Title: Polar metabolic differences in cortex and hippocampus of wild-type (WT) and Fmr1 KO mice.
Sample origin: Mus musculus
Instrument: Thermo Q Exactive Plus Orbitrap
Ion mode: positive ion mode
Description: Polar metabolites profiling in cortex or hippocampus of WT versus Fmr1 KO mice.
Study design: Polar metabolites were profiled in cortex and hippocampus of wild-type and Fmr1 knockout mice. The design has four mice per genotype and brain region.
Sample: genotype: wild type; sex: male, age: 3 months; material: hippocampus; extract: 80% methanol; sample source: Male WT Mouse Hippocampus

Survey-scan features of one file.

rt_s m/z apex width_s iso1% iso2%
193 625.518 9.5e4 27 - -
195 104.071 9.9e5 37 - -
195 161.092 3.6e5 26 - -
195 213.123 1.2e5 33 - -
195 150.058 1.0e5 16 - -
195 251.090 9.4e4 14 - -
195 546.343 9.2e4 17 - -
195 838.551 8.9e4 36 - -
195 162.076 7.8e4 14 - -
195 558.378 7.4e4 36 - -
195 187.107 6.9e4 27 - -
196 205.064 4.9e5 25 - -
196 188.092 4.0e5 29 - -
196 234.133 2.7e5 45 - -
196 212.091 1.7e5 6 - -
196 120.066 1.1e5 14 - -
196 300.192 7.8e4 14 - -
196 186.222 7.2e4 13 - -
196 371.192 6.7e4 9 - -
196 184.133 5.7e4 10 - -
198 142.123 2.1e5 27 - -
198 128.071 1.8e5 27 - -
198 246.097 1.3e5 14 - -
198 284.961 1.1e5 38 - -
198 312.326 1.0e5 42 - -
198 339.141 1.0e5 22 - -
198 126.091 9.0e4 35 - -
198 905.592 8.1e4 32 - -
198 774.446 7.0e4 13 - -
198 161.096 6.9e4 40 - -
198 127.087 6.7e4 20 - -
198 81.618 6.6e4 45 - -
198 182.190 6.3e4 10 - -
198 234.153 5.6e4 23 - -
198 173.092 5.4e4 16 - -
198 271.143 5.2e4 6 - -
198 155.070 5.1e4 9 - -
199 134.081 1.0e6 7 - -
199 119.090 3.2e5 112 - -
199 122.081 2.0e5 49 - -
199 154.086 1.5e5 29 - -
199 85.011 1.5e5 23 - -
199 316.186 1.1e5 32 - -
199 812.542 8.4e4 9 - -
199 105.070 7.3e4 33 - -
199 758.568 7.1e4 33 - -
199 183.101 7.0e4 39 - -
199 83.086 6.8e4 20 - -
199 462.190 6.6e4 22 - -
199 508.545 5.2e4 22 - -
199 420.331 4.9e4 13 - -
199 272.095 4.8e4 9 - -
201 170.117 5.5e5 32 - -
201 369.151 2.4e5 36 - -
201 98.060 1.0e5 36 - -
201 341.397 7.2e4 36 - -
201 703.573 5.7e4 22 - -
202 203.139 6.6e5 30 13 -
202 147.076 3.1e5 29 - -
202 188.128 1.7e5 27 - -
202 115.050 1.4e5 14 - -
202 788.542 1.1e5 32 - -
202 281.149 9.3e4 25 - -
202 117.074 9.3e4 39 - -
202 228.123 8.8e4 39 - -
202 131.016 8.5e4 17 - -
202 111.081 7.3e4 39 - -
202 229.064 7.0e4 17 - -
202 784.399 6.4e4 6 - -
202 343.197 6.2e4 13 - -
202 334.143 6.1e4 23 - -
202 776.557 5.7e4 12 - -
203 229.118 2.0e5 29 - -
203 114.128 1.9e5 43 - -
203 124.112 1.4e5 26 - -
203 434.195 1.2e5 22 - -
203 773.943 9.5e4 23 - -
203 708.510 8.6e4 42 - -
203 232.166 8.5e4 7 - -
203 143.081 8.5e4 40 - -
203 198.112 8.0e4 36 - -
203 277.129 5.5e4 9 - -
203 313.366 4.7e4 12 - -
205 172.112 2.6e5 7 - -
205 140.082 2.0e5 29 - -
205 308.091 1.7e5 35 - -
205 244.154 1.5e5 48 - -
205 286.176 1.3e5 25 - -
205 313.176 1.3e5 42 - -
205 130.050 1.2e5 22 - -
205 212.085 1.1e5 30 - -
205 95.086 1.0e5 58 - -
205 806.568 9.3e4 39 - -
205 232.170 8.9e4 39 - -
205 125.096 8.1e4 17 - -
205 174.149 7.8e4 26 - -
205 680.479 7.7e4 29 - -
205 149.096 7.5e4 39 - -
205 326.378 6.0e4 7 - -
205 257.303 4.7e4 16 - -
